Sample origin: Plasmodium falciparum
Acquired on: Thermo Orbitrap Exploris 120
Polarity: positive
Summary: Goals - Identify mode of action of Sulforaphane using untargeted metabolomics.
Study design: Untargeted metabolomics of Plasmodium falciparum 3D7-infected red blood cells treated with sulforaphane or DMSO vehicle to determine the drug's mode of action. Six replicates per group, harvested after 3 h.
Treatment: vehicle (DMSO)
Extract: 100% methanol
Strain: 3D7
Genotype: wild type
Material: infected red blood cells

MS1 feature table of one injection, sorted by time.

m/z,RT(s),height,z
784.585,681,3.1e5,-
431.073,681,1.2e6,-
195.080,681,9.1e5,-
270.082,681,6.8e5,-
378.070,681,6.3e5,-
213.095,681,5.0e5,-
535.164,681,4.7e5,-
257.150,681,4.6e5,-
511.096,681,4.1e5,-
340.047,681,4.1e5,-
168.069,681,3.3e5,-
308.064,681,3.3e5,-
443.163,681,3.2e5,-
340.243,681,3.0e5,-
245.061,681,2.6e5,-
340.028,682,4.5e5,-
759.573,682,3.0e5,-
202.107,683,6.1e5,-
341.149,683,6.0e5,-
173.021,683,4.5e5,-
177.043,683,2.4e5,-
520.117,683,2.2e5,-
713.067,684,1.4e6,-
715.064,684,1.2e6,-
300.084,684,1.2e6,-
717.061,684,6.8e5,-
229.088,684,6.8e5,-
709.073,684,5.3e5,-
669.180,684,4.4e5,1
241.155,684,3.6e5,-
215.094,684,2.4e5,-
297.242,684,2.3e5,-
232.092,685,7.0e5,-
147.072,685,5.9e5,-
441.184,685,4.3e5,-
446.154,685,4.0e5,-
157.170,685,2.8e5,-
147.072,686,1.4e6,-
186.106,686,1.3e6,-
398.827,686,8.5e5,2
429.183,686,8.3e5,-
372.249,686,4.9e5,-
147.068,686,4.0e5,-
147.085,686,2.6e5,-
186.080,686,2.2e5,-
289.093,687,1.7e6,-
711.070,687,1.1e6,-
117.139,687,9.9e5,-
147.081,687,7.1e5,-
508.109,687,2.6e5,-
147.065,687,2.3e5,-
608.089,688,7.3e5,-
453.364,688,6.9e5,-
214.099,688,5.6e5,-
245.107,688,5.2e5,-
474.202,688,4.3e5,-
759.223,688,3.9e5,1
719.059,688,3.6e5,-
763.249,688,3.4e5,-
517.182,688,2.8e5,-
293.146,688,2.6e5,-
146.092,689,8.7e5,-
169.058,689,8.7e5,-
270.083,689,6.7e5,-
130.053,689,3.3e5,-
207.124,689,2.9e5,-
391.182,689,2.4e5,-
101.071,690,2.0e6,-
472.376,690,2.7e5,-
225.123,690,2.4e5,-
147.079,691,1.3e6,-
272.172,691,5.0e5,-
762.246,691,4.6e5,-
383.218,691,3.7e5,-
276.119,691,3.4e5,-
102.128,691,3.1e5,-
652.150,691,3.1e5,-
343.296,691,3.1e5,-
160.097,691,2.2e5,-
246.110,692,4.8e5,-
787.604,692,4.3e5,-
458.081,692,3.7e5,-
227.182,692,3.5e5,-
347.025,692,2.8e5,-
74.024,692,2.8e5,-
288.104,692,2.5e5,-
131.047,692,2.3e5,-
325.043,692,1.2e6,-
191.040,692,3.4e5,-
135.048,692,3.3e5,-
149.128,692,2.9e5,-
341.193,693,8.2e5,-
794.270,693,6.3e5,-
268.086,693,3.4e5,-
836.019,693,3.1e5,-
348.257,693,3.1e5,-
199.611,693,2.4e5,-
192.138,693,2.2e5,-
454.367,693,2.2e5,-
239.139,694,1.4e6,1
